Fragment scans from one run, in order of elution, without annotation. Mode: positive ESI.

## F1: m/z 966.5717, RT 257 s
|| mass || int ||
|| 263.1516 || 131 ||
|| 360.2086 || 1000 ||
|| 361.2113 || 202 ||
|| 409.2268 || 124 ||
|| 459.2808 || 41 ||
|| 480.3027 || 41 ||
|| 508.2992 || 171 ||
|| 509.3022 || 58 ||
|| 607.3708 || 86 ||

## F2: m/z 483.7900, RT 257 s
|| mass || int ||
|| 140.0770 || 260 ||
|| 169.1411 || 1000 ||
|| 197.1368 || 766 ||
|| 263.1508 || 821 ||
|| 264.1517 || 181 ||
|| 292.1427 || 161 ||
|| 296.2089 || 612 ||
|| 310.1528 || 171 ||
|| 360.2072 || 443 ||
|| 361.2096 || 133 ||
|| 381.2286 || 238 ||
|| 393.2657 || 148 ||
|| 395.2817 || 270 ||
|| 409.2271 || 249 ||

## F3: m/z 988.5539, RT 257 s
|| mass || int ||
|| 129.1077 || 13 ||
|| 263.1500 || 35 ||
|| 360.2077 || 146 ||
|| 361.2126 || 26 ||
|| 409.2233 || 21 ||
|| 508.3007 || 18 ||
|| 601.3583 || 12 ||
|| 629.3553 || 12 ||
|| 841.4781 || 29 ||
|| 944.5149 || 17 ||
|| 960.4958 || 65 ||
|| 961.4868 || 29 ||
|| 962.4979 || 17 ||
|| 988.5547 || 1000 ||

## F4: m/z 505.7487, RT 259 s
|| mass || int ||
|| 120.0817 || 1000 ||
|| 129.1042 || 363 ||
|| 180.1060 || 176 ||
|| 287.1392 || 354 ||
|| 356.6770 || 190 ||
|| 407.1988 || 321 ||
|| 407.6934 || 426 ||
|| 408.1939 || 211 ||
|| 420.2081 || 188 ||
|| 424.2315 || 186 ||
|| 429.2054 || 482 ||
|| 430.2052 || 218 ||
|| 475.2006 || 177 ||
|| 502.7437 || 296 ||

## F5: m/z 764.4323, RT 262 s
|| mass || int ||
|| 86.0962 || 128 ||
|| 120.0818 || 167 ||
|| 129.1015 || 279 ||
|| 183.1498 || 607 ||
|| 195.1117 || 126 ||
|| 211.1460 || 389 ||
|| 263.1395 || 677 ||
|| 360.1910 || 1000 ||
|| 361.1950 || 349 ||
|| 382.1694 || 135 ||
|| 707.3881 || 509 ||
|| 707.8900 || 560 ||
|| 708.3947 || 169 ||
|| 764.4325 || 155 ||

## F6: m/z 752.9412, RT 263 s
|| mass || int ||
|| 120.0797 || 56 ||
|| 195.1128 || 77 ||
|| 197.1302 || 41 ||
|| 211.1457 || 42 ||
|| 263.1390 || 606 ||
|| 264.1417 || 106 ||
|| 360.1914 || 1000 ||
|| 361.1943 || 238 ||
|| 459.2596 || 41 ||
|| 537.3034 || 42 ||
|| 638.3471 || 73 ||
|| 751.4341 || 72 ||

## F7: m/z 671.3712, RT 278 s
|| mass || int ||
|| 129.1016 || 65 ||
|| 233.1322 || 117 ||
|| 278.1898 || 1000 ||
|| 279.1933 || 222 ||

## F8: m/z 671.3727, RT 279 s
|| mass || int ||
|| 86.0965 || 49 ||
|| 117.0691 || 42 ||
|| 129.1019 || 129 ||
|| 157.1320 || 68 ||
|| 215.1378 || 54 ||
|| 226.1529 || 41 ||
|| 233.1337 || 92 ||
|| 234.1352 || 65 ||
|| 278.1903 || 1000 ||
|| 279.1937 || 246 ||

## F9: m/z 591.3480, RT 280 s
|| mass || int ||
|| 91.0638 || 50 ||
|| 103.0560 || 62 ||
|| 105.0676 || 60 ||
|| 120.0794 || 53 ||
|| 129.1021 || 136 ||
|| 130.1001 || 55 ||
|| 178.0805 || 52 ||
|| 191.0894 || 58 ||
|| 205.0947 || 49 ||
|| 226.1224 || 49 ||
|| 233.1327 || 208 ||
|| 278.1902 || 1000 ||
|| 279.1944 || 142 ||
|| 280.1993 || 49 ||

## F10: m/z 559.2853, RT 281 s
|| mass || int ||
|| 86.0986 || 292 ||
|| 120.0802 || 1000 ||
|| 129.1016 || 534 ||
|| 332.1739 || 335 ||
|| 407.1935 || 450 ||
|| 407.6920 || 469 ||
|| 429.2070 || 574 ||
|| 429.7079 || 491 ||
|| 457.7176 || 385 ||
|| 479.7347 || 446 ||
|| 480.7325 || 359 ||
|| 502.7400 || 775 ||
|| 503.2411 || 757 ||
|| 559.2845 || 454 ||

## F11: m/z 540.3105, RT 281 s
|| mass || int ||
|| 84.0815 || 625 ||
|| 102.0540 || 481 ||
|| 120.0809 || 688 ||
|| 129.1016 || 985 ||
|| 132.1035 || 457 ||
|| 169.1319 || 1000 ||
|| 197.1300 || 898 ||
|| 201.1268 || 630 ||
|| 245.1329 || 764 ||
|| 296.1976 || 759 ||
|| 376.2245 || 486 ||
|| 395.2661 || 640 ||
|| 409.2113 || 896 ||
|| 509.2755 || 459 ||

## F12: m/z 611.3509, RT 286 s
|| mass || int ||
|| 86.0979 || 420 ||
|| 120.0800 || 603 ||
|| 129.1018 || 1000 ||
|| 130.1045 || 269 ||
|| 136.0748 || 650 ||
|| 166.0846 || 311 ||
|| 172.0699 || 407 ||
|| 187.1204 || 274 ||
|| 207.1113 || 569 ||
|| 209.0919 || 290 ||
|| 226.1213 || 499 ||
|| 235.1080 || 392 ||
|| 335.2010 || 279 ||
|| 525.2501 || 319 ||

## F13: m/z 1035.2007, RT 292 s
|| mass || int ||
|| 157.1321 || 488 ||
|| 185.1279 || 763 ||
|| 189.0835 || 219 ||
|| 261.1416 || 1000 ||
|| 284.1068 || 283 ||
|| 312.1534 || 389 ||
|| 314.1757 || 247 ||
|| 367.2313 || 332 ||
|| 383.1916 || 555 ||
|| 401.2028 || 445 ||
|| 468.2826 || 211 ||
|| 486.2893 || 253 ||
|| 496.2690 || 249 ||
|| 672.3656 || 208 ||

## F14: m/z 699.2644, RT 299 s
|| mass || int ||
|| 102.0714 || 198 ||
|| 129.1000 || 224 ||
|| 133.0859 || 218 ||
|| 143.1181 || 224 ||
|| 175.1217 || 196 ||
|| 178.0876 || 255 ||
|| 197.1343 || 224 ||
|| 207.1121 || 300 ||
|| 251.1237 || 188 ||
|| 252.1359 || 253 ||
|| 296.1226 || 210 ||
|| 313.2768 || 198 ||
|| 403.2647 || 206 ||
|| 699.2642 || 1000 ||

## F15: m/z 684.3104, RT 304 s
|| mass || int ||
|| 120.0824 || 695 ||
|| 129.0990 || 1000 ||
|| 136.0747 || 791 ||
|| 171.0782 || 495 ||
|| 191.0801 || 473 ||
|| 213.0978 || 486 ||
|| 241.1441 || 595 ||
|| 307.1416 || 509 ||
|| 353.1464 || 482 ||
|| 478.2658 || 477 ||
|| 504.2077 || 759 ||
|| 516.2060 || 809 ||
|| 518.2243 || 537 ||
|| 684.3174 || 486 ||

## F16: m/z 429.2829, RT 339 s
|| mass || int ||
|| 118.9707 || 101 ||
|| 123.0556 || 98 ||
|| 130.0503 || 103 ||
|| 172.0548 || 96 ||
|| 183.0571 || 108 ||
|| 206.0503 || 100 ||
|| 250.1011 || 98 ||
|| 272.8743 || 98 ||
|| 287.2077 || 103 ||
|| 291.0985 || 104 ||
|| 355.2117 || 101 ||
|| 372.0301 || 101 ||
|| 387.2456 || 101 ||
|| 429.2818 || 1000 ||

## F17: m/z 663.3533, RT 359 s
|| mass || int ||
|| 135.0822 || 64 ||
|| 185.1637 || 35 ||
|| 209.1204 || 56 ||
|| 227.1544 || 38 ||
|| 300.2660 || 37 ||
|| 311.1272 || 42 ||
|| 365.1049 || 42 ||
|| 439.2307 || 35 ||
|| 501.2975 || 36 ||
|| 537.7837 || 35 ||
|| 558.0195 || 35 ||
|| 575.7540 || 37 ||
|| 618.1440 || 42 ||
|| 663.3540 || 1000 ||

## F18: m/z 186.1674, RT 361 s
|| mass || int ||
|| 63.9358 || 98 ||
|| 84.0808 || 1000 ||
|| 85.0857 || 137 ||
|| 119.0357 || 99 ||
|| 120.0834 || 129 ||
|| 126.0908 || 125 ||
|| 127.0903 || 120 ||
|| 133.9741 || 106 ||
|| 135.0670 || 110 ||
|| 142.9885 || 113 ||
|| 154.1246 || 184 ||
|| 169.0613 || 134 ||
|| 171.9764 || 115 ||
|| 172.9633 || 105 ||

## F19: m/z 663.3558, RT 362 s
|| mass || int ||
|| 101.0757 || 123 ||
|| 122.9475 || 113 ||
|| 129.1019 || 199 ||
|| 171.1198 || 130 ||
|| 247.1326 || 113 ||
|| 288.0335 || 125 ||
|| 320.1684 || 133 ||
|| 385.1946 || 140 ||
|| 469.0526 || 138 ||
|| 510.3219 || 116 ||
|| 548.2852 || 115 ||
|| 551.0490 || 123 ||
|| 557.5687 || 126 ||
|| 663.3577 || 1000 ||

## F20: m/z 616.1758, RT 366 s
|| mass || int ||
|| 102.0734 || 66 ||
|| 120.0812 || 102 ||
|| 132.1053 || 60 ||
|| 299.2539 || 64 ||
|| 343.1339 || 116 ||
|| 409.1600 || 77 ||
|| 409.2145 || 59 ||
|| 452.9004 || 58 ||
|| 539.0703 || 63 ||
|| 556.1705 || 56 ||
|| 557.1591 || 344 ||
|| 558.1689 || 103 ||
|| 614.1746 || 148 ||
|| 616.1762 || 1000 ||

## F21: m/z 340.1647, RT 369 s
|| mass || int ||
|| 124.9915 || 351 ||
|| 131.0015 || 609 ||
|| 133.0990 || 293 ||
|| 156.0331 || 318 ||
|| 191.0222 || 402 ||
|| 201.0085 || 944 ||
|| 219.0192 || 842 ||
|| 219.0484 || 287 ||
|| 227.0422 || 264 ||
|| 237.0292 || 333 ||
|| 279.0403 || 513 ||
|| 293.0531 || 1000 ||
|| 299.1916 || 282 ||
|| 311.0639 || 355 ||

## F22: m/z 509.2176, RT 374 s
|| mass || int ||
|| 136.9303 || 661 ||
|| 154.9427 || 476 ||
|| 192.9569 || 277 ||
|| 210.9679 || 728 ||
|| 219.9784 || 253 ||
|| 228.9775 || 462 ||
|| 246.9881 || 258 ||
|| 332.0781 || 259 ||
|| 417.1683 || 595 ||
|| 435.1813 || 1000 ||
|| 453.1906 || 532 ||
|| 454.1930 || 265 ||
|| 463.1908 || 299 ||
|| 509.2175 || 527 ||

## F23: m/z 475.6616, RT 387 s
|| mass || int ||
|| 136.0625 || 1000 ||
|| 136.9296 || 216 ||
|| 167.0255 || 141 ||
|| 178.0699 || 130 ||
|| 239.0003 || 295 ||
|| 336.9781 || 182 ||
|| 351.1261 || 138 ||
|| 369.1358 || 264 ||
|| 379.0378 || 288 ||
|| 387.1489 || 336 ||
|| 388.1644 || 141 ||
|| 397.0496 || 232 ||
|| 405.1613 || 511 ||
|| 423.1707 || 328 ||

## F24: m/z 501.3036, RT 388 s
|| mass || int ||
|| 136.9264 || 18 ||
|| 143.0032 || 22 ||
|| 240.1359 || 31 ||
|| 255.1311 || 18 ||
|| 259.0786 || 31 ||
|| 268.1546 || 21 ||
|| 320.3714 || 19 ||
|| 356.3478 || 20 ||
|| 360.2462 || 20 ||
|| 397.2121 || 19 ||
|| 444.2804 || 21 ||
|| 498.3636 || 29 ||
|| 499.2876 || 42 ||
|| 501.3030 || 1000 ||

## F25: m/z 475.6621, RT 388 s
|| mass || int ||
|| 97.0260 || 137 ||
|| 136.0624 || 1000 ||
|| 137.0609 || 155 ||
|| 205.0867 || 443 ||
|| 206.0918 || 190 ||
|| 238.9997 || 162 ||
|| 257.0101 || 160 ||
|| 310.9753 || 188 ||
|| 328.9916 || 148 ||
|| 369.1422 || 215 ||
|| 379.0346 || 383 ||
|| 387.1511 || 276 ||
|| 405.1616 || 665 ||
|| 423.1697 || 183 ||

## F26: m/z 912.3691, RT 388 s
|| mass || int ||
|| 136.0608 || 183 ||
|| 159.0594 || 134 ||
|| 261.1254 || 79 ||
|| 341.0935 || 64 ||
|| 348.0696 || 402 ||
|| 349.0865 || 49 ||
|| 383.2703 || 148 ||
|| 384.2711 || 44 ||
|| 437.1976 || 68 ||
|| 485.3406 || 1000 ||
|| 486.3436 || 413 ||
|| 487.3401 || 84 ||
|| 565.3101 || 55 ||
|| 912.3801 || 79 ||

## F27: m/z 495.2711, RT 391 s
|| mass || int ||
|| 97.0318 || 27 ||
|| 117.1068 || 24 ||
|| 124.9617 || 26 ||
|| 136.0607 || 44 ||
|| 173.0889 || 26 ||
|| 238.1162 || 25 ||
|| 240.0897 || 28 ||
|| 245.1025 || 27 ||
|| 286.1576 || 24 ||
|| 307.8330 || 26 ||
|| 357.1448 || 42 ||
|| 383.2794 || 25 ||
|| 493.2552 || 29 ||
|| 495.2718 || 1000 ||

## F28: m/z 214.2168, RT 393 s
|| mass || int ||
|| 79.0530 || 127 ||
|| 97.9917 || 122 ||
|| 102.0898 || 107 ||
|| 107.0864 || 136 ||
|| 109.0621 || 139 ||
|| 110.9762 || 124 ||
|| 112.0111 || 115 ||
|| 116.9378 || 153 ||
|| 118.9208 || 110 ||
|| 135.1125 || 141 ||
|| 140.0387 || 125 ||
|| 194.0797 || 119 ||
|| 194.9466 || 124 ||
|| 214.2165 || 1000 ||

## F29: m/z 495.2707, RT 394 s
|| mass || int ||
|| 105.0696 || 106 ||
|| 109.1098 || 130 ||
|| 136.0629 || 135 ||
|| 143.1411 || 97 ||
|| 158.0394 || 99 ||
|| 184.0966 || 134 ||
|| 195.0022 || 95 ||
|| 263.1212 || 99 ||
|| 269.2104 || 114 ||
|| 299.2569 || 152 ||
|| 334.9220 || 104 ||
|| 381.0873 || 100 ||
|| 405.1612 || 111 ||
|| 495.2710 || 1000 ||

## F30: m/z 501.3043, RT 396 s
|| mass || int ||
|| 156.0371 || 17 ||
|| 158.9975 || 8 ||
|| 201.0068 || 8 ||
|| 219.0180 || 10 ||
|| 259.1366 || 12 ||
|| 261.1457 || 140 ||
|| 262.1495 || 37 ||
|| 263.1988 || 13 ||
|| 268.1453 || 8 ||
|| 281.1840 || 6 ||
|| 293.0544 || 15 ||
|| 317.1988 || 7 ||
|| 339.2507 || 6 ||
|| 501.3036 || 1000 ||

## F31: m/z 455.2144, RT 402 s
|| mass || int ||
|| 136.0613 || 736 ||
|| 142.0870 || 205 ||
|| 156.9642 || 396 ||
|| 175.0529 || 240 ||
|| 191.1099 || 187 ||
|| 195.0243 || 172 ||
|| 229.0774 || 166 ||
|| 261.1283 || 1000 ||
|| 262.1334 || 221 ||
|| 263.1278 || 178 ||
|| 319.2335 || 172 ||
|| 348.0700 || 246 ||
|| 423.1908 || 733 ||
|| 455.2134 || 598 ||

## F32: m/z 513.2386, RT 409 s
|| mass || int ||
|| 124.0855 || 136 ||
|| 233.1907 || 223 ||
|| 263.0497 || 232 ||
|| 265.0483 || 156 ||
|| 284.2610 || 122 ||
|| 329.0331 || 138 ||
|| 353.1618 || 147 ||
|| 373.2162 || 129 ||
|| 380.8628 || 135 ||
|| 388.1286 || 147 ||
|| 408.6686 || 158 ||
|| 455.2070 || 142 ||
|| 477.2526 || 149 ||
|| 513.2382 || 1000 ||

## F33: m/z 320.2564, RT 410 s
|| mass || int ||
|| 84.9588 || 106 ||
|| 105.0719 || 109 ||
|| 129.0616 || 102 ||
|| 130.0640 || 92 ||
|| 133.1023 || 102 ||
|| 135.0210 || 168 ||
|| 161.1311 || 99 ||
|| 163.1079 || 98 ||
|| 164.0715 || 111 ||
|| 208.0987 || 99 ||
|| 222.9959 || 99 ||
|| 240.9809 || 93 ||
|| 268.8928 || 119 ||
|| 320.2562 || 1000 ||

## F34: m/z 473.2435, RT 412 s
|| mass || int ||
|| 100.8501 || 204 ||
|| 136.0615 || 1000 ||
|| 147.1142 || 300 ||
|| 160.0881 || 212 ||
|| 178.0989 || 656 ||
|| 185.0340 || 388 ||
|| 187.0405 || 230 ||
|| 197.0350 || 501 ||
|| 206.0925 || 300 ||
|| 213.0677 || 408 ||
|| 215.0643 || 269 ||
|| 241.0643 || 948 ||
|| 243.0649 || 258 ||
|| 457.2383 || 315 ||

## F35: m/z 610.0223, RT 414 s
|| mass || int ||
|| 121.0666 || 194 ||
|| 177.1154 || 273 ||
|| 188.1023 || 295 ||
|| 239.1001 || 228 ||
|| 291.2269 || 198 ||
|| 315.1836 || 226 ||
|| 320.2548 || 161 ||
|| 321.2510 || 255 ||
|| 441.2540 || 167 ||
|| 451.2379 || 165 ||
|| 495.2463 || 191 ||
|| 543.2689 || 163 ||
|| 608.3383 || 226 ||
|| 610.0209 || 1000 ||

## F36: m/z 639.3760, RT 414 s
|| mass || int ||
|| 121.0654 || 111 ||
|| 133.0845 || 134 ||
|| 144.0758 || 73 ||
|| 152.1182 || 82 ||
|| 177.1137 || 95 ||
|| 188.1063 || 114 ||
|| 247.2079 || 181 ||
|| 291.2326 || 92 ||
|| 335.6795 || 77 ||
|| 343.2184 || 79 ||
|| 451.2269 || 91 ||
|| 595.6724 || 88 ||
|| 637.7045 || 90 ||
|| 639.3714 || 1000 ||

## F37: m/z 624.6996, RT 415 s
|| mass || int ||
|| 393.9732 || 44 ||
|| 413.9735 || 53 ||
|| 415.9704 || 41 ||
|| 455.9863 || 62 ||
|| 475.9898 || 43 ||
|| 477.9935 || 53 ||
|| 540.0070 || 133 ||
|| 541.0056 || 45 ||
|| 558.0167 || 90 ||
|| 622.0300 || 1000 ||
|| 623.0315 || 191 ||
|| 624.6985 || 198 ||

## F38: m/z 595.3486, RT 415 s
|| mass || int ||
|| 121.0641 || 94 ||
|| 133.0853 || 169 ||
|| 135.0788 || 75 ||
|| 136.0643 || 62 ||
|| 177.1122 || 69 ||
|| 240.1134 || 61 ||
|| 247.2090 || 97 ||
|| 291.2322 || 97 ||
|| 407.2029 || 107 ||
|| 419.2226 || 72 ||
|| 495.2524 || 92 ||
|| 496.2571 || 63 ||
|| 593.6769 || 119 ||
|| 595.3461 || 1000 ||

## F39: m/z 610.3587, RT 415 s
|| mass || int ||
|| 89.0594 || 249 ||
|| 121.0645 || 97 ||
|| 133.1037 || 102 ||
|| 166.0880 || 109 ||
|| 175.0983 || 112 ||
|| 177.1106 || 125 ||
|| 251.0792 || 108 ||
|| 363.1669 || 117 ||
|| 451.2263 || 107 ||
|| 495.2548 || 141 ||
|| 565.9846 || 150 ||
|| 580.6686 || 166 ||
|| 608.3421 || 114 ||
|| 610.3572 || 1000 ||

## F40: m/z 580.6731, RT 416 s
|| mass || int ||
|| 133.0848 || 117 ||
|| 144.0763 || 87 ||
|| 166.0869 || 62 ||
|| 177.1123 || 67 ||
|| 184.1077 || 86 ||
|| 188.1051 || 68 ||
|| 227.1298 || 57 ||
|| 274.1336 || 56 ||
|| 407.2050 || 82 ||
|| 451.2291 || 59 ||
|| 539.2829 || 70 ||
|| 578.6705 || 159 ||
|| 579.0001 || 86 ||
|| 580.6720 || 1000 ||

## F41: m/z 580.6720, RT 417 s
|| mass || int ||
|| 121.0659 || 109 ||
|| 144.0870 || 111 ||
|| 147.0814 || 111 ||
|| 163.1104 || 118 ||
|| 166.0918 || 243 ||
|| 207.0517 || 102 ||
|| 301.1398 || 255 ||
|| 407.2025 || 143 ||
|| 536.6637 || 103 ||
|| 551.3040 || 101 ||
|| 578.6582 || 118 ||
|| 578.9903 || 135 ||
|| 579.0300 || 117 ||
|| 580.6715 || 1000 ||

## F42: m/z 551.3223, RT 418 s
|| mass || int ||
|| 119.0839 || 77 ||
|| 133.0863 || 90 ||
|| 221.1384 || 62 ||
|| 233.0694 || 59 ||
|| 233.1936 || 72 ||
|| 291.2289 || 75 ||
|| 331.1697 || 60 ||
|| 363.1759 || 71 ||
|| 407.2069 || 118 ||
|| 441.2402 || 58 ||
|| 507.2898 || 75 ||
|| 549.3304 || 109 ||
|| 549.6566 || 121 ||
|| 551.3228 || 1000 ||

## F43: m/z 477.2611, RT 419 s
|| mass || int ||
|| 124.0787 || 29 ||
|| 136.0611 || 92 ||
|| 137.0683 || 41 ||
|| 145.1004 || 29 ||
|| 189.0957 || 36 ||
|| 234.1956 || 36 ||
|| 239.1295 || 45 ||
|| 257.0103 || 35 ||
|| 291.1934 || 53 ||
|| 375.2116 || 37 ||
|| 383.2015 || 30 ||
|| 459.2506 || 90 ||
|| 471.2635 || 28 ||
|| 477.2606 || 1000 ||

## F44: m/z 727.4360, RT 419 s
|| mass || int ||
|| 102.0685 || 27 ||
|| 121.0639 || 20 ||
|| 133.0837 || 47 ||
|| 144.0766 || 39 ||
|| 177.1134 || 20 ||
|| 221.1376 || 24 ||
|| 247.2057 || 33 ||
|| 248.2077 || 17 ||
|| 291.2328 || 45 ||
|| 447.2852 || 27 ||
|| 451.2307 || 33 ||
|| 496.2632 || 22 ||
|| 661.3939 || 26 ||
|| 727.4339 || 1000 ||

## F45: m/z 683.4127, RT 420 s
|| mass || int ||
|| 121.0635 || 22 ||
|| 133.0887 || 30 ||
|| 144.0773 || 30 ||
|| 147.0835 || 22 ||
|| 166.0989 || 20 ||
|| 177.1157 || 23 ||
|| 203.1170 || 18 ||
|| 247.2060 || 64 ||
|| 291.2303 || 18 ||
|| 301.1422 || 33 ||
|| 407.2067 || 27 ||
|| 617.3734 || 21 ||
|| 617.8674 || 19 ||
|| 683.4114 || 1000 ||

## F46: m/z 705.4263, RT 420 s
|| mass || int ||
|| 102.0679 || 28 ||
|| 121.0633 || 31 ||
|| 133.0865 || 28 ||
|| 144.0757 || 33 ||
|| 166.0936 || 24 ||
|| 177.1135 || 32 ||
|| 210.1147 || 29 ||
|| 247.2056 || 30 ||
|| 291.2302 || 35 ||
|| 301.1411 || 28 ||
|| 477.2560 || 25 ||
|| 639.3843 || 51 ||
|| 703.4117 || 49 ||
|| 705.4250 || 1000 ||

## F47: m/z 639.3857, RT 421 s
|| mass || int ||
|| 121.0648 || 19 ||
|| 133.0872 || 33 ||
|| 155.0689 || 18 ||
|| 247.2022 || 27 ||
|| 302.1475 || 16 ||
|| 359.1721 || 17 ||
|| 361.1908 || 20 ||
|| 365.1368 || 20 ||
|| 407.2002 || 22 ||
|| 576.8052 || 17 ||
|| 596.8333 || 17 ||
|| 636.3769 || 21 ||
|| 637.4002 || 18 ||
|| 639.3846 || 1000 ||

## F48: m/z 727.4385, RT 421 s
|| mass || int ||
|| 133.0872 || 60 ||
|| 144.0771 || 48 ||
|| 175.1095 || 42 ||
|| 177.1195 || 36 ||
|| 247.2089 || 35 ||
|| 291.2315 || 33 ||
|| 301.1432 || 55 ||
|| 315.1898 || 34 ||
|| 447.2857 || 79 ||
|| 639.4025 || 32 ||
|| 661.3965 || 63 ||
|| 661.8999 || 35 ||
|| 662.3969 || 39 ||
|| 727.4363 || 1000 ||

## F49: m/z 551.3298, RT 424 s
|| mass || int ||
|| 121.0636 || 37 ||
|| 133.0836 || 76 ||
|| 240.9189 || 42 ||
|| 247.2030 || 94 ||
|| 277.2081 || 65 ||
|| 301.1403 || 207 ||
|| 303.1389 || 36 ||
|| 375.1969 || 38 ||
|| 419.2161 || 54 ||
|| 485.2912 || 61 ||
|| 508.2783 || 54 ||
|| 539.2739 || 41 ||
|| 548.8954 || 49 ||
|| 551.3281 || 1000 ||

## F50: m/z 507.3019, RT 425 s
|| mass || int ||
|| 139.0630 || 62 ||
|| 155.0664 || 95 ||
|| 165.0913 || 64 ||
|| 225.0702 || 70 ||
|| 245.0649 || 62 ||
|| 270.2770 || 108 ||
|| 327.1901 || 76 ||
|| 327.8760 || 65 ||
|| 331.1578 || 72 ||
|| 331.8946 || 64 ||
|| 451.2351 || 73 ||
|| 495.2417 || 87 ||
|| 504.2978 || 120 ||
|| 507.3049 || 1000 ||

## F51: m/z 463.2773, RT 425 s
|| mass || int ||
|| 105.0329 || 81 ||
|| 121.0635 || 100 ||
|| 136.0657 || 162 ||
|| 139.0489 || 104 ||
|| 142.0585 || 109 ||
|| 155.0706 || 135 ||
|| 166.0813 || 88 ||
|| 199.0925 || 143 ||
|| 200.0984 || 93 ||
|| 253.2166 || 101 ||
|| 274.1460 || 95 ||
|| 309.1700 || 105 ||
|| 336.6777 || 90 ||
|| 463.2782 || 1000 ||

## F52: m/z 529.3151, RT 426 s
|| mass || int ||
|| 121.0657 || 189 ||
|| 123.1151 || 69 ||
|| 136.9402 || 66 ||
|| 171.0912 || 67 ||
|| 189.1012 || 69 ||
|| 283.2325 || 68 ||
|| 301.1410 || 134 ||
|| 313.2135 || 101 ||
|| 406.2162 || 66 ||
|| 407.2133 || 78 ||
|| 493.2450 || 71 ||
|| 504.8176 || 69 ||
|| 527.2087 || 74 ||
|| 529.3151 || 1000 ||

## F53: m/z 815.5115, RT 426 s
|| mass || int ||
|| 84.0796 || 19 ||
|| 87.0437 || 12 ||
|| 123.0819 || 10 ||
|| 164.9253 || 10 ||
|| 196.0194 || 12 ||
|| 274.2121 || 10 ||
|| 288.1751 || 10 ||
|| 378.0506 || 11 ||
|| 479.2355 || 10 ||
|| 649.2020 || 11 ||
|| 653.1994 || 10 ||
|| 760.3427 || 11 ||
|| 813.2217 || 10 ||
|| 815.5106 || 1000 ||

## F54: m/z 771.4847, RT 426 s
|| mass || int ||
|| 133.0851 || 11 ||
|| 194.9993 || 16 ||
|| 248.2180 || 11 ||
|| 261.1481 || 11 ||
|| 295.2405 || 11 ||
|| 367.1112 || 12 ||
|| 391.9872 || 12 ||
|| 454.8061 || 13 ||
|| 512.9792 || 11 ||
|| 608.2098 || 12 ||
|| 624.3917 || 12 ||
|| 624.6764 || 11 ||
|| 685.3708 || 13 ||
|| 771.4841 || 1000 ||

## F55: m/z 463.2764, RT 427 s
|| mass || int ||
|| 105.0655 || 494 ||
|| 107.0493 || 442 ||
|| 130.0468 || 436 ||
|| 132.0459 || 417 ||
|| 136.0616 || 712 ||
|| 164.9279 || 545 ||
|| 193.0747 || 494 ||
|| 258.1466 || 564 ||
|| 261.1296 || 1000 ||
|| 303.8936 || 449 ||
|| 337.1680 || 481 ||
|| 433.1915 || 449 ||
|| 441.3242 || 417 ||
|| 443.2766 || 500 ||

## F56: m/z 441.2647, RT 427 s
|| mass || int ||
|| 91.0561 || 274 ||
|| 132.0436 || 243 ||
|| 141.0509 || 240 ||
|| 145.1051 || 260 ||
|| 153.0560 || 257 ||
|| 182.0765 || 247 ||
|| 189.0843 || 243 ||
|| 191.1054 || 604 ||
|| 201.0725 || 253 ||
|| 249.1083 || 257 ||
|| 258.9361 || 292 ||
|| 341.2295 || 281 ||
|| 438.2533 || 247 ||
|| 441.2673 || 1000 ||

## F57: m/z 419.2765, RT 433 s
|| mass || int ||
|| 119.0521 || 41 ||
|| 136.0736 || 49 ||
|| 171.0634 || 64 ||
|| 293.1333 || 77 ||
|| 308.2971 || 47 ||
|| 333.1661 || 59 ||
|| 339.2172 || 45 ||
|| 340.2238 || 37 ||
|| 354.2980 || 158 ||
|| 355.3043 || 58 ||
|| 357.2336 || 63 ||
|| 358.2346 || 38 ||
|| 375.2428 || 40 ||
|| 419.2761 || 1000 ||

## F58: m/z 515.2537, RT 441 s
|| mass || int ||
|| 151.1479 || 11 ||
|| 163.0748 || 10 ||
|| 242.2413 || 13 ||
|| 275.1747 || 14 ||
|| 277.2134 || 13 ||
|| 291.1913 || 14 ||
|| 331.1748 || 10 ||
|| 331.2244 || 121 ||
|| 332.2301 || 26 ||
|| 333.2945 || 9 ||
|| 341.3036 || 9 ||
|| 341.3454 || 10 ||
|| 474.0197 || 11 ||
|| 515.2531 || 1000 ||

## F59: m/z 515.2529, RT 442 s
|| mass || int ||
|| 107.0453 || 15 ||
|| 122.0982 || 10 ||
|| 155.0102 || 10 ||
|| 291.1937 || 20 ||
|| 331.2245 || 115 ||
|| 332.2287 || 49 ||
|| 341.3031 || 49 ||
|| 342.3101 || 12 ||
|| 345.2432 || 11 ||
|| 355.2153 || 15 ||
|| 423.1857 || 12 ||
|| 487.0222 || 11 ||
|| 513.2213 || 12 ||
|| 515.2526 || 1000 ||

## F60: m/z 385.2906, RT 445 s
|| mass || int ||
|| 89.0583 || 70 ||
|| 97.0981 || 70 ||
|| 121.0999 || 118 ||
|| 132.0643 || 114 ||
|| 134.0438 || 106 ||
|| 134.9631 || 71 ||
|| 166.0508 || 130 ||
|| 200.1105 || 115 ||
|| 205.0669 || 75 ||
|| 267.7298 || 73 ||
|| 270.1455 || 74 ||
|| 333.2034 || 71 ||
|| 383.2271 || 90 ||
|| 385.2916 || 1000 ||

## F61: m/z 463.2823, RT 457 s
|| mass || int ||
|| 94.0454 || 111 ||
|| 147.1142 || 106 ||
|| 157.0141 || 130 ||
|| 164.0129 || 155 ||
|| 181.1044 || 114 ||
|| 196.0893 || 106 ||
|| 253.2075 || 119 ||
|| 261.1807 || 107 ||
|| 292.1239 || 106 ||
|| 302.2399 || 111 ||
|| 331.2190 || 206 ||
|| 358.2457 || 131 ||
|| 447.1616 || 112 ||
|| 463.2833 || 1000 ||

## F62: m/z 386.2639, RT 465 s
|| mass || int ||
|| 99.0435 || 110 ||
|| 120.1140 || 135 ||
|| 126.0597 || 135 ||
|| 133.1013 || 112 ||
|| 135.0926 || 101 ||
|| 137.0986 || 114 ||
|| 172.9504 || 117 ||
|| 273.1765 || 101 ||
|| 324.3274 || 105 ||
|| 327.1964 || 100 ||
|| 367.0851 || 103 ||
|| 384.2414 || 125 ||
|| 384.3242 || 110 ||
|| 386.2639 || 1000 ||

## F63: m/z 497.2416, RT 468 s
|| mass || int ||
|| 116.0743 || 30 ||
|| 128.0719 || 36 ||
|| 137.0590 || 32 ||
|| 221.0998 || 30 ||
|| 255.1470 || 36 ||
|| 301.1418 || 31 ||
|| 313.2162 || 34 ||
|| 327.6856 || 32 ||
|| 369.2440 || 37 ||
|| 405.2035 || 31 ||
|| 478.8575 || 36 ||
|| 479.2256 || 36 ||
|| 495.3151 || 36 ||
|| 497.2417 || 1000 ||

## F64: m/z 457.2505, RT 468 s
|| mass || int ||
|| 83.0855 || 89 ||
|| 125.0395 || 49 ||
|| 161.0603 || 45 ||
|| 169.0445 || 103 ||
|| 171.0377 || 69 ||
|| 189.0899 || 45 ||
|| 190.0993 || 130 ||
|| 207.0547 || 58 ||
|| 225.0669 || 1000 ||
|| 226.0715 || 100 ||
|| 227.0660 || 300 ||
|| 228.0701 || 63 ||
|| 233.1921 || 81 ||
|| 454.2661 || 51 ||

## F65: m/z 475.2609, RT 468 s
|| mass || int ||
|| 169.0406 || 97 ||
|| 171.0371 || 53 ||
|| 189.0905 || 53 ||
|| 190.0978 || 105 ||
|| 191.1027 || 44 ||
|| 225.0682 || 1000 ||
|| 226.0724 || 183 ||
|| 227.0636 || 301 ||
|| 233.1895 || 84 ||

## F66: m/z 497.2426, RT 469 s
|| mass || int ||
|| 149.0956 || 75 ||
|| 149.1344 || 64 ||
|| 179.0529 || 63 ||
|| 198.1351 || 72 ||
|| 221.0792 || 65 ||
|| 255.0772 || 75 ||
|| 325.2110 || 79 ||
|| 325.2827 || 82 ||
|| 361.8554 || 81 ||
|| 381.2002 || 69 ||
|| 401.7855 || 65 ||
|| 408.2747 || 82 ||
|| 495.2344 || 70 ||
|| 497.2423 || 1000 ||

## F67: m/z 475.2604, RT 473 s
|| mass || int ||
|| 169.0421 || 53 ||
|| 190.0995 || 78 ||
|| 225.0680 || 1000 ||
|| 226.0710 || 102 ||
|| 227.0657 || 313 ||
|| 233.1880 || 44 ||
|| 251.0476 || 47 ||
|| 363.1723 || 78 ||

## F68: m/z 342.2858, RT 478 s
|| mass || int ||
|| 79.0510 || 192 ||
|| 81.0664 || 261 ||
|| 90.0511 || 976 ||
|| 91.0552 || 205 ||
|| 95.0816 || 1000 ||
|| 96.0847 || 248 ||
|| 97.0979 || 251 ||
|| 109.0954 || 658 ||
|| 110.0998 || 143 ||
|| 111.1139 || 201 ||
|| 123.1135 || 447 ||
|| 137.1249 || 569 ||
|| 296.2852 || 155 ||
|| 299.1760 || 315 ||

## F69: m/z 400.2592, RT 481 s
|| mass || int ||
|| 93.0639 || 35 ||
|| 176.0551 || 79 ||
|| 191.1696 || 35 ||
|| 257.1161 || 32 ||
|| 287.1933 || 39 ||
|| 296.2793 || 47 ||
|| 299.1684 || 52 ||
|| 317.1826 || 36 ||
|| 356.1911 || 34 ||
|| 357.9792 || 32 ||
|| 387.1852 || 33 ||
|| 398.2406 || 42 ||
|| 398.4053 || 33 ||
|| 400.2602 || 1000 ||

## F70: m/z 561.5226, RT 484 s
|| mass || int ||
|| 287.1887 || 52 ||
|| 292.2565 || 1000 ||
|| 293.2587 || 173 ||
|| 295.1990 || 101 ||

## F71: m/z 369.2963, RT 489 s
|| mass || int ||
|| 113.0952 || 76 ||
|| 121.1051 || 71 ||
|| 137.1358 || 58 ||
|| 163.1661 || 59 ||
|| 220.1814 || 62 ||
|| 224.8995 || 52 ||
|| 299.1957 || 95 ||
|| 300.1972 || 78 ||
|| 303.9563 || 51 ||
|| 324.3222 || 103 ||
|| 327.2289 || 110 ||
|| 327.9158 || 62 ||
|| 341.2455 || 61 ||
|| 369.2961 || 1000 ||

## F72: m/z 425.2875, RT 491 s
|| mass || int ||
|| 81.0694 || 83 ||
|| 84.0810 || 78 ||
|| 85.0632 || 87 ||
|| 95.0815 || 128 ||
|| 107.0823 || 93 ||
|| 129.1021 || 77 ||
|| 165.1349 || 91 ||
|| 175.1508 || 96 ||
|| 249.9220 || 84 ||
|| 284.0865 || 92 ||
|| 299.2559 || 175 ||
|| 324.3216 || 121 ||
|| 327.2849 || 98 ||
|| 425.2867 || 1000 ||

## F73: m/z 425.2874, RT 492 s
|| mass || int ||
|| 95.0867 || 156 ||
|| 112.0765 || 131 ||
|| 204.1204 || 124 ||
|| 222.9099 || 159 ||
|| 225.1539 || 122 ||
|| 231.0076 || 126 ||
|| 231.1073 || 133 ||
|| 237.1604 || 126 ||
|| 284.0812 || 141 ||
|| 299.2641 || 148 ||
|| 324.3221 || 150 ||
|| 327.2849 || 206 ||
|| 327.3118 || 137 ||
|| 425.2886 || 1000 ||

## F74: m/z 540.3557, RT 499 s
|| mass || int ||
|| 117.0917 || 239 ||
|| 140.0612 || 365 ||
|| 177.0871 || 208 ||
|| 225.0367 || 204 ||
|| 240.9184 || 245 ||
|| 251.1396 || 242 ||
|| 257.2597 || 214 ||
|| 292.7661 || 214 ||
|| 369.3546 || 208 ||
|| 443.1515 || 220 ||
|| 497.2806 || 469 ||
|| 497.3376 || 255 ||
|| 538.3925 || 274 ||
|| 540.3525 || 1000 ||

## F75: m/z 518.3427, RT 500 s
|| mass || int ||
|| 125.1352 || 104 ||
|| 172.1124 || 101 ||
|| 188.0588 || 108 ||
|| 213.0750 || 96 ||
|| 233.0698 || 108 ||
|| 441.3690 || 96 ||
|| 463.2744 || 108 ||
|| 503.1630 || 95 ||
|| 515.3915 || 274 ||
|| 515.9564 || 95 ||
|| 516.1280 || 106 ||
|| 516.2510 || 106 ||
|| 516.3973 || 193 ||
|| 518.3411 || 1000 ||

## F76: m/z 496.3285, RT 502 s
|| mass || int ||
|| 84.0816 || 151 ||
|| 86.0951 || 125 ||
|| 149.1321 || 97 ||
|| 289.2872 || 109 ||
|| 336.9668 || 101 ||
|| 431.2604 || 93 ||
|| 435.2700 || 95 ||
|| 438.1947 || 93 ||
|| 441.2162 || 101 ||
|| 454.2182 || 95 ||
|| 493.7806 || 93 ||
|| 494.4699 || 100 ||
|| 494.5574 || 120 ||
|| 496.3275 || 1000 ||

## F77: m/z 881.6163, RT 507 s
|| mass || int ||
|| 89.0603 || 30 ||
|| 95.0854 || 25 ||
|| 101.0937 || 23 ||
|| 117.0874 || 23 ||
|| 327.2174 || 23 ||
|| 357.0504 || 31 ||
|| 406.3568 || 23 ||
|| 440.8154 || 24 ||
|| 527.4020 || 26 ||
|| 755.4893 || 24 ||
|| 765.3401 || 29 ||
|| 767.4790 || 32 ||
|| 791.4006 || 33 ||
|| 881.6153 || 1000 ||

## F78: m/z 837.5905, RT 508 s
|| mass || int ||
|| 129.1225 || 23 ||
|| 133.0868 || 27 ||
|| 189.1288 || 18 ||
|| 296.1914 || 17 ||
|| 330.1771 || 16 ||
|| 359.1342 || 27 ||
|| 519.2651 || 18 ||
|| 537.4882 || 24 ||
|| 538.4979 || 29 ||
|| 670.4604 || 16 ||
|| 765.0051 || 19 ||
|| 809.6920 || 17 ||
|| 833.6384 || 17 ||
|| 837.5900 || 1000 ||

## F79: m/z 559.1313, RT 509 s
|| mass || int ||
|| 119.1140 || 43 ||
|| 189.0851 || 41 ||
|| 224.0672 || 42 ||
|| 226.0492 || 55 ||
|| 245.0529 || 46 ||
|| 253.0874 || 39 ||
|| 263.1183 || 40 ||
|| 286.9991 || 62 ||
|| 301.2128 || 252 ||
|| 302.2209 || 52 ||
|| 358.0539 || 48 ||
|| 542.2052 || 41 ||
|| 556.3076 || 44 ||
|| 559.1311 || 1000 ||

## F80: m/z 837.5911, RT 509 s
|| mass || int ||
|| 113.1376 || 22 ||
|| 145.1269 || 23 ||
|| 175.1377 || 20 ||
|| 302.2124 || 24 ||
|| 313.2034 || 22 ||
|| 537.4818 || 30 ||
|| 538.4975 || 28 ||
|| 614.4041 || 21 ||
|| 740.4661 || 21 ||
|| 767.4772 || 23 ||
|| 768.4764 || 24 ||
|| 781.5047 || 27 ||
|| 834.6562 || 21 ||
|| 837.5908 || 1000 ||

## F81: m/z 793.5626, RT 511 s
|| mass || int ||
|| 198.9790 || 20 ||
|| 208.1198 || 15 ||
|| 222.1238 || 12 ||
|| 244.1604 || 13 ||
|| 320.2683 || 13 ||
|| 406.3296 || 19 ||
|| 407.3364 || 22 ||
|| 409.9392 || 13 ||
|| 495.4542 || 16 ||
|| 561.1470 || 13 ||
|| 739.4578 || 18 ||
|| 791.2721 || 14 ||
|| 791.6115 || 18 ||
|| 793.5646 || 1000 ||

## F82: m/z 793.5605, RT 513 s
|| mass || int ||
|| 120.9848 || 44 ||
|| 142.9508 || 53 ||
|| 231.1279 || 44 ||
|| 305.1634 || 44 ||
|| 360.3187 || 58 ||
|| 373.9955 || 48 ||
|| 406.3248 || 235 ||
|| 407.3307 || 114 ||
|| 428.3086 || 62 ||
|| 435.3311 || 53 ||
|| 437.1848 || 83 ||
|| 495.4315 || 50 ||
|| 739.4397 || 85 ||
|| 793.5607 || 1000 ||

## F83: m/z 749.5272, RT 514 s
|| mass || int ||
|| 175.1112 || 14 ||
|| 194.9983 || 82 ||
|| 311.1647 || 13 ||
|| 419.2538 || 18 ||
|| 428.3163 || 13 ||
|| 429.3041 || 14 ||
|| 476.2351 || 13 ||
|| 553.5034 || 18 ||
|| 579.5206 || 17 ||
|| 580.5416 || 19 ||
|| 746.4947 || 19 ||
|| 747.4548 || 15 ||
|| 747.5014 || 14 ||
|| 749.5256 || 1000 ||

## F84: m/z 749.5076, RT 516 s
|| mass || int ||
|| 96.0887 || 52 ||
|| 102.0597 || 53 ||
|| 118.0812 || 59 ||
|| 123.1085 || 51 ||
|| 144.0674 || 52 ||
|| 194.9971 || 295 ||
|| 198.9625 || 71 ||
|| 402.7754 || 51 ||
|| 406.3139 || 71 ||
|| 419.2406 || 60 ||
|| 428.2906 || 54 ||
|| 524.8248 || 51 ||
|| 746.4928 || 67 ||
|| 749.5101 || 1000 ||

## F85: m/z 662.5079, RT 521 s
|| mass || int ||
|| 102.0744 || 34 ||
|| 148.1062 || 33 ||
|| 151.1556 || 38 ||
|| 187.0865 || 38 ||
|| 231.1650 || 35 ||
|| 243.0628 || 37 ||
|| 297.7585 || 34 ||
|| 301.2243 || 38 ||
|| 306.2012 || 37 ||
|| 345.2423 || 34 ||
|| 377.2874 || 36 ||
|| 561.4362 || 34 ||
|| 590.4163 || 35 ||
|| 662.5054 || 1000 ||

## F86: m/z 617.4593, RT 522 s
|| mass || int ||
|| 102.0676 || 22 ||
|| 223.0938 || 19 ||
|| 339.2804 || 25 ||
|| 341.2129 || 19 ||
|| 343.2244 || 22 ||
|| 344.2380 || 21 ||
|| 347.3394 || 20 ||
|| 367.3520 || 21 ||
|| 397.2124 || 19 ||
|| 455.9779 || 19 ||
|| 457.9790 || 23 ||
|| 558.0254 || 23 ||
|| 600.3484 || 20 ||
|| 617.4606 || 1000 ||

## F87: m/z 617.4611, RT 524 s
|| mass || int ||
|| 184.8909 || 29 ||
|| 185.1613 || 19 ||
|| 218.0876 || 20 ||
|| 237.1421 || 18 ||
|| 393.9626 || 25 ||
|| 413.9908 || 21 ||
|| 422.2425 || 19 ||
|| 540.0024 || 38 ||
|| 543.3589 || 21 ||
|| 544.0032 || 21 ||
|| 558.0134 || 21 ||
|| 612.3171 || 20 ||
|| 615.3884 || 19 ||
|| 617.4606 || 1000 ||

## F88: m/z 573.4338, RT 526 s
|| mass || int ||
|| 124.9397 || 16 ||
|| 133.0900 || 17 ||
|| 162.9176 || 22 ||
|| 298.2446 || 15 ||
|| 315.2368 || 22 ||
|| 328.8423 || 17 ||
|| 344.1240 || 15 ||
|| 396.0686 || 15 ||
|| 414.1810 || 20 ||
|| 448.9673 || 15 ||
|| 513.1743 || 16 ||
|| 557.9738 || 16 ||
|| 567.4191 || 15 ||
|| 573.4355 || 1000 ||

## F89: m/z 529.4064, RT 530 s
|| mass || int ||
|| 102.0674 || 21 ||
|| 127.1041 || 22 ||
|| 178.1176 || 21 ||
|| 196.8610 || 19 ||
|| 197.0926 || 19 ||
|| 245.1460 || 18 ||
|| 271.9260 || 21 ||
|| 299.0444 || 19 ||
|| 318.1513 || 22 ||
|| 339.2324 || 20 ||
|| 344.2339 || 21 ||
|| 489.2666 || 18 ||
|| 527.3940 || 22 ||
|| 529.4064 || 1000 ||

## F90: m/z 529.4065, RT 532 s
|| mass || int ||
|| 178.9943 || 49 ||
|| 179.1034 || 44 ||
|| 184.8892 || 49 ||
|| 265.1989 || 46 ||
|| 279.1990 || 42 ||
|| 282.2700 || 47 ||
|| 325.2324 || 45 ||
|| 392.1766 || 47 ||
|| 452.9940 || 55 ||
|| 509.4223 || 64 ||
|| 526.4241 || 46 ||
|| 527.3669 || 44 ||
|| 527.4274 || 84 ||
|| 529.4050 || 1000 ||

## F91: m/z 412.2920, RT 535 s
|| mass || int ||
|| 107.0843 || 122 ||
|| 129.1020 || 94 ||
|| 136.0669 || 193 ||
|| 155.0101 || 125 ||
|| 186.1189 || 152 ||
|| 214.2540 || 144 ||
|| 270.3121 || 143 ||
|| 292.8068 || 108 ||
|| 299.2567 || 285 ||
|| 300.2796 || 105 ||
|| 301.1394 || 176 ||
|| 373.1425 || 118 ||
|| 410.1239 || 103 ||
|| 410.4709 || 1000 ||

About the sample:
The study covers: Staphylococcus aureus, Staphylococcus haemolyticus, Acinetobacter pittii, Pantoea conspicua
MS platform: maXis
Material: bacterial isolate extract
Extract: 50% methanol
Method: C18 reversed phase, positive mode, maXis Impact
Project: Metabolome vs Metagenome Project
